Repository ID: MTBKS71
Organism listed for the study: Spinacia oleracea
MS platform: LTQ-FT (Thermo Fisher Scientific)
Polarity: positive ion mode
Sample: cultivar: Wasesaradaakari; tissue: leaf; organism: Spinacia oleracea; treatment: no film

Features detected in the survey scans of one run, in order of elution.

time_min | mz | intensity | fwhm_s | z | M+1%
30.48 | 347.076 | 3.2e4 | 11 | 1 | 16
30.76 | 540.948 | 5.3e4 | 131 | - | -
30.85 | 683.162 | 4.6e4 | 9 | 1 | 40
30.85 | 699.157 | 3.8e4 | 11 | 1 | 33
31.04 | 811.920 | 3.9e4 | 518 | - | -
31.19 | 713.172 | 2.8e5 | 11 | 1 | 34
31.26 | 993.358 | 1.2e5 | 17 | - | -
31.26 | 993.559 | 7.1e4 | 18 | - | -
31.29 | 993.157 | 1.6e5 | 17 | 1 | 6
31.29 | 992.957 | 1.5e5 | 18 | 1 | 11
31.29 | 992.757 | 1.0e5 | 17 | 1 | 42
31.29 | 992.557 | 4.0e4 | 18 | - | -
31.35 | 235.181 | 1.6e5 | 47 | 1 | 18
31.41 | 645.293 | 2.0e5 | 9 | 1 | 37
31.53 | 683.162 | 1.3e5 | 9 | 1 | 33
31.75 | 731.294 | 6.8e4 | 9 | 1 | 46
32.12 | 1005.077 | 4.4e4 | 22 | - | -
32.16 | 1004.325 | 1.8e5 | 20 | 1 | 11
32.16 | 803.862 | 3.3e4 | 20 | - | -
32.19 | 1004.075 | 1.8e5 | 16 | 2 | 79
32.19 | 1004.827 | 9.5e4 | 16 | - | -
32.19 | 1003.824 | 7.2e4 | 18 | - | -
32.22 | 803.661 | 4.6e4 | 20 | 1 | 8
32.22 | 803.461 | 4.3e4 | 18 | 1 | 17
32.29 | 235.181 | 1.6e5 | 46 | - | -
32.42 | 667.131 | 9.8e4 | 10 | 1 | 33
32.58 | 609.282 | 3.6e5 | 1207 | 1 | 36
32.58 | 376.038 | 2.3e5 | 1942 | - | -
32.67 | 235.181 | 1.4e5 | 13 | 1 | 18
32.70 | 522.356 | 3.2e4 | 58 | 1 | 29
32.79 | 697.141 | 4.9e5 | 11 | 1 | 33
33.07 | 649.344 | 2.1e5 | 9 | 1 | 32
33.07 | 666.371 | 7.7e4 | 9 | 1 | 39
33.07 | 316.285 | 5.2e4 | 9 | 1 | 17
33.07 | 631.334 | 4.2e4 | 9 | 1 | 28
33.16 | 235.181 | 1.5e5 | 26 | - | -
33.19 | 379.039 | 3.7e4 | 1752 | - | -
33.22 | 811.396 | 3.4e4 | 7 | - | -
33.50 | 697.141 | 3.7e4 | 11 | 1 | 31
33.59 | 235.181 | 1.5e5 | 24 | 1 | 9
33.69 | 649.344 | 1.0e5 | 9 | 1 | 30
33.69 | 666.371 | 4.5e4 | 11 | 1 | 32
33.81 | 651.136 | 4.9e4 | 9 | 1 | 44
33.87 | 711.157 | 1.3e5 | 11 | 1 | 44
34.15 | 380.033 | 7.5e4 | 1796 | - | -
34.24 | 681.146 | 2.5e5 | 11 | 1 | 34
34.24 | 235.181 | 1.6e5 | 39 | 1 | 15
34.30 | 913.481 | 5.0e4 | 9 | 1 | 53
34.34 | 1276.924 | 3.7e4 | 11 | 2 | 105
34.72 | 825.392 | 1.3e5 | 29 | 1 | 47
35.24 | 235.181 | 1.5e5 | 32 | - | -
35.55 | 377.042 | 3.9e4 | 1385 | 1 | 10
35.67 | 235.181 | 1.5e5 | 26 | 1 | 14
35.67 | 1124.685 | 4.4e4 | 360 | - | -
35.79 | 235.181 | 1.5e5 | 11 | - | -
36.05 | 235.181 | 1.6e5 | 26 | - | -
36.05 | 1092.321 | 1.2e5 | 12 | 1 | 23
36.05 | 1092.070 | 9.5e4 | 12 | 2 | 124
36.05 | 1092.821 | 7.2e4 | 12 | 1 | 10
36.05 | 1091.820 | 4.1e4 | 12 | - | -
36.05 | 1455.424 | 4.0e4 | 12 | 3 | 239
36.28 | 378.036 | 2.5e5 | 1940 | - | -
36.31 | 677.375 | 1.5e6 | 12 | 1 | 31
36.31 | 694.402 | 3.0e5 | 12 | 1 | 36
36.31 | 659.366 | 2.6e5 | 12 | 1 | 31
36.31 | 515.322 | 9.9e4 | 10 | 1 | 27
36.31 | 1353.748 | 9.5e4 | 8 | 1 | 68
36.31 | 497.312 | 9.5e4 | 10 | 1 | 31
36.31 | 1119.730 | 5.3e4 | 33 | - | -
36.31 | 353.269 | 5.1e4 | 12 | 1 | 22
36.31 | 1370.774 | 4.1e4 | 8 | 1 | 77
36.31 | 1285.653 | 4.1e4 | 12 | 1 | 76
36.42 | 823.377 | 2.7e5 | 27 | 1 | 42
36.42 | 809.397 | 2.5e5 | 27 | - | -
36.45 | 1232.361 | 8.1e4 | 11 | 3 | 213
36.45 | 826.424 | 3.3e4 | 37 | 1 | 44
36.49 | 840.403 | 3.7e4 | 29 | 1 | 39
36.63 | 762.213 | 4.8e4 | 14 | 1 | 36
36.63 | 387.181 | 3.7e4 | 10 | 1 | 25
36.79 | 781.439 | 3.2e4 | 10 | 1 | 43
36.89 | 504.318 | 6.7e4 | 12 | 1 | 28
36.92 | 487.291 | 1.4e5 | 10 | 1 | 24
36.92 | 469.280 | 1.1e5 | 10 | 1 | 28
36.98 | 614.280 | 4.4e4 | 16 | - | -
36.98 | 789.781 | 3.9e4 | 19 | - | -
36.98 | 552.854 | 3.8e4 | 16 | - | -
36.98 | 699.358 | 3.7e4 | 13 | 1 | 47
37.01 | 253.086 | 2.2e6 | 7 | 1 | 15
37.01 | 677.375 | 1.7e6 | 11 | 1 | 32
37.01 | 694.402 | 3.1e5 | 13 | 1 | 33
37.01 | 1353.746 | 1.9e5 | 9 | 1 | 73
37.01 | 515.322 | 1.7e5 | 11 | 1 | 31
37.01 | 659.365 | 1.2e5 | 11 | 1 | 30
37.01 | 353.269 | 6.8e4 | 11 | 1 | 19
37.01 | 1370.773 | 6.6e4 | 9 | 1 | 73
37.01 | 1285.651 | 5.2e4 | 13 | 1 | 62
37.01 | 691.055 | 4.7e4 | 16 | - | -
37.04 | 505.165 | 2.0e5 | 9 | 1 | 31
37.04 | 929.455 | 7.8e4 | 7 | 1 | 52
37.04 | 552.847 | 3.4e4 | 18 | - | -
37.10 | 253.086 | 2.0e6 | 7 | 1 | 17
37.36 | 599.411 | 3.7e4 | 16 | 1 | 38
37.42 | 476.278 | 8.8e4 | 11 | 1 | 31
37.48 | 487.291 | 9.0e4 | 9 | 1 | 27
37.48 | 504.318 | 4.4e4 | 11 | 1 | 22
37.82 | 540.948 | 6.5e4 | 256 | 1 | 6
37.85 | 807.382 | 5.0e4 | 24 | 1 | 44
37.89 | 235.181 | 1.5e5 | 15 | - | -
38.00 | 235.181 | 1.6e5 | 30 | 1 | 16
38.06 | 476.277 | 7.3e5 | 10 | 1 | 20
38.17 | 1074.091 | 3.2e4 | 25 | - | -
38.26 | 1073.840 | 4.0e4 | 25 | - | -
38.42 | 696.418 | 4.3e4 | 10 | 1 | 39
38.45 | 679.391 | 1.3e5 | 10 | 1 | 35
39.05 | 518.325 | 1.4e5 | 13 | 1 | 26
39.05 | 809.397 | 4.9e4 | 38 | - | -
39.11 | 540.613 | 8.3e4 | 259 | 1 | 12
39.20 | 679.391 | 9.8e4 | 11 | 1 | 33
39.20 | 696.418 | 4.7e4 | 9 | 1 | 31
39.26 | 621.272 | 3.8e4 | 125 | - | -
39.42 | 235.181 | 1.6e5 | 30 | 1 | 15
39.52 | 235.181 | 1.4e5 | 11 | - | -
39.73 | 1102.823 | 6.5e4 | 13 | 1 | 19
39.73 | 1102.572 | 5.6e4 | 13 | 2 | 89
39.73 | 1103.323 | 3.5e4 | 13 | - | -
39.79 | 518.325 | 6.8e5 | 13 | 1 | 25
39.84 | 478.294 | 2.1e5 | 11 | 1 | 21
39.92 | 599.411 | 1.1e5 | 11 | 1 | 39
39.99 | 235.181 | 1.5e5 | 19 | 1 | 15
40.02 | 655.391 | 3.3e5 | 10 | 1 | 33
40.02 | 672.418 | 1.0e5 | 12 | 1 | 34
40.02 | 637.381 | 5.0e4 | 12 | 1 | 38
40.28 | 235.181 | 1.6e5 | 16 | - | -
40.31 | 781.559 | 4.2e4 | 307 | - | -
40.47 | 235.181 | 1.5e5 | 31 | - | -
40.47 | 793.403 | 5.7e4 | 27 | 1 | 44
40.52 | 478.293 | 8.5e5 | 12 | 1 | 21
40.52 | 1270.690 | 3.9e4 | 14 | 1 | 69
40.55 | 955.582 | 4.2e4 | 8 | 1 | 59
40.76 | 497.312 | 1.4e5 | 11 | 1 | 26
40.76 | 515.322 | 1.2e5 | 11 | 1 | 32
40.76 | 532.349 | 8.7e4 | 11 | 1 | 29
40.95 | 655.391 | 2.5e5 | 12 | 1 | 29
40.99 | 672.418 | 9.8e4 | 12 | 1 | 35
41.02 | 780.556 | 8.6e4 | 322 | - | -
41.24 | 235.181 | 1.6e5 | 113 | - | -
41.34 | 515.322 | 1.2e6 | 12 | 1 | 22
41.34 | 1029.639 | 3.3e5 | 10 | 1 | 56
41.34 | 532.349 | 3.1e5 | 14 | 1 | 28
41.34 | 353.269 | 1.7e5 | 12 | 1 | 20
41.34 | 1046.667 | 1.6e5 | 10 | 1 | 55
41.34 | 497.312 | 9.6e4 | 10 | 1 | 32
41.34 | 1123.599 | 8.0e4 | 14 | 1 | 61
41.34 | 1011.628 | 5.1e4 | 10 | 1 | 55
41.34 | 574.360 | 4.0e4 | 12 | - | -
41.34 | 677.376 | 3.8e4 | 10 | 1 | 44
41.34 | 1132.743 | 3.4e4 | 47 | 1 | 55
41.34 | 864.434 | 3.3e4 | 14 | 1 | 52
41.69 | 583.415 | 5.6e5 | 13 | 1 | 41
41.84 | 454.294 | 5.8e4 | 11 | 1 | 28
41.94 | 681.407 | 3.4e4 | 17 | 1 | 40
42.19 | 520.341 | 1.3e5 | 15 | 1 | 29
42.73 | 235.181 | 1.4e5 | 7 | 1 | 18
42.79 | 454.293 | 1.3e6 | 12 | 1 | 17
42.79 | 907.581 | 1.2e5 | 11 | 1 | 47
42.82 | 454.285 | 3.7e4 | 12 | 1 | 20
43.17 | 520.340 | 5.4e5 | 14 | 1 | 23
43.71 | 540.948 | 7.3e4 | 257 | - | -
44.04 | 480.309 | 1.0e5 | 20 | 1 | 23
44.47 | 715.557 | 1.7e5 | 76 | - | -
44.64 | 714.553 | 4.2e5 | 80 | - | -
44.64 | 716.560 | 3.9e4 | 80 | - | -
45.72 | 235.181 | 1.4e5 | 110 | 1 | 15
45.75 | 955.622 | 8.4e4 | 79 | 1 | 31
45.91 | 954.618 | 1.4e5 | 79 | - | -
45.97 | 601.427 | 2.0e5 | 37 | 1 | 45
45.97 | 784.587 | 8.0e4 | 475 | 1 | 52
46.00 | 937.591 | 1.7e5 | 64 | 1 | 54
46.03 | 777.544 | 3.7e4 | 62 | - | -
46.06 | 613.484 | 7.7e5 | 54 | 1 | 38
46.15 | 775.537 | 2.9e5 | 66 | 1 | 44
46.18 | 1118.728 | 8.6e4 | 141 | 1 | 65
46.18 | 583.416 | 3.8e4 | 13 | 1 | 43
46.21 | 786.603 | 9.9e4 | 99 | 1 | 51
46.21 | 772.624 | 4.2e4 | 133 | 1 | 49
46.21 | 654.511 | 3.7e4 | 60 | 1 | 51
46.27 | 1101.699 | 1.3e5 | 1318 | 1 | 66
46.27 | 1132.744 | 5.4e4 | 305 | - | -
46.52 | 1133.747 | 3.7e4 | 247 | - | -
46.97 | 753.553 | 3.9e4 | 75 | - | -
47.14 | 591.500 | 4.9e4 | 75 | 1 | 40
47.17 | 235.181 | 1.5e5 | 60 | - | -
47.17 | 932.634 | 6.1e4 | 60 | 1 | 54
47.71 | 235.181 | 1.3e5 | 11 | - | -
48.02 | 235.181 | 1.3e5 | 7 | 1 | 15
48.14 | 764.533 | 2.1e5 | 60 | 1 | 44
48.17 | 601.427 | 8.9e4 | 29 | 1 | 46
48.26 | 626.480 | 4.8e4 | 40 | 1 | 50
48.29 | 1494.009 | 1.0e5 | 36 | 1 | 102
48.29 | 788.619 | 7.9e4 | 248 | - | -
48.32 | 585.438 | 3.2e4 | 41 | 1 | 39
48.35 | 747.506 | 3.8e5 | 41 | 1 | 44
48.35 | 1355.784 | 8.6e4 | 49 | 1 | 79
48.35 | 831.576 | 4.4e4 | 38 | 1 | 58
48.38 | 585.452 | 8.9e5 | 41 | 1 | 33
48.42 | 778.549 | 5.3e4 | 40 | - | -
48.42 | 567.442 | 3.4e4 | 32 | 1 | 35
48.51 | 789.622 | 4.0e4 | 260 | - | -
48.59 | 885.556 | 3.4e4 | 64 | 1 | 55
48.65 | 235.181 | 1.1e5 | 16 | - | -
49.02 | 496.341 | 1.1e5 | 59 | - | -
49.39 | 324.290 | 3.4e4 | 13 | 1 | 27
50.43 | 235.181 | 1.2e5 | 13 | - | -
50.46 | 1140.660 | 6.1e4 | 317 | - | -
50.49 | 716.524 | 3.4e4 | 117 | 1 | 41
50.52 | 235.181 | 1.5e5 | 39 | 1 | 16
50.52 | 896.774 | 4.4e4 | 101 | 1 | 55
50.52 | 308.001 | 3.4e4 | 32 | 1 | 13
50.58 | 1139.657 | 9.3e4 | 276 | - | -
50.86 | 794.580 | 4.3e4 | 37 | 1 | 48
50.92 | 235.181 | 1.1e5 | 8 | - | -
51.07 | 619.438 | 4.9e4 | 10 | 1 | 47
51.32 | 607.277 | 6.5e4 | 28 | 1 | 44
51.32 | 1213.583 | 4.9e4 | 18 | 1 | 73
51.34 | 607.292 | 2.1e6 | 24 | 1 | 35
51.53 | 235.181 | 1.2e5 | 24 | - | -
51.73 | 309.998 | 3.2e4 | 35 | - | -
51.76 | 235.181 | 1.2e5 | 10 | 1 | 17
51.76 | 308.001 | 3.7e4 | 121 | - | -
52.47 | 1125.689 | 1.0e5 | 306 | - | -
52.77 | 1123.681 | 4.4e5 | 308 | - | -
52.83 | 235.181 | 1.5e5 | 18 | - | -
52.86 | 1124.685 | 3.0e5 | 284 | - | -
52.96 | 235.181 | 1.3e5 | 8 | 1 | 19
53.12 | 607.293 | 3.4e4 | 21 | 1 | 41
53.34 | 599.411 | 3.6e5 | 16 | 1 | 40
53.34 | 617.421 | 8.1e4 | 14 | 1 | 42
53.43 | 766.549 | 3.1e4 | 18 | 1 | 49
53.65 | 601.427 | 3.8e4 | 17 | 1 | 43
54.33 | 792.565 | 8.1e4 | 34 | 1 | 49
54.43 | 775.538 | 4.3e4 | 26 | 1 | 48
54.47 | 613.484 | 1.7e5 | 22 | 1 | 41
54.47 | 1383.815 | 3.2e4 | 32 | 1 | 84
54.78 | 585.453 | 5.3e4 | 20 | 1 | 42
54.81 | 926.587 | 5.1e4 | 22 | 1 | 55
54.81 | 1132.743 | 5.0e4 | 45 | 1 | 63
55.04 | 540.614 | 4.6e5 | 7 | 3 | 75
55.04 | 235.181 | 1.8e5 | 9 | 1 | 18
55.04 | 818.413 | 3.6e4 | 9 | 2 | 92
55.04 | 691.068 | 3.2e4 | 7 | - | -
55.07 | 810.416 | 1.5e6 | 16 | 2 | 88
55.07 | 609.282 | 1.4e6 | 14 | 1 | 33
55.07 | 308.001 | 2.5e5 | 8 | 1 | 11
55.07 | 1101.701 | 2.3e5 | 14 | 1 | 61
55.07 | 350.118 | 7.8e4 | 7 | 1 | 18
55.07 | 311.995 | 7.3e4 | 8 | - | -
55.07 | 1360.766 | 3.8e4 | 14 | 2 | 154
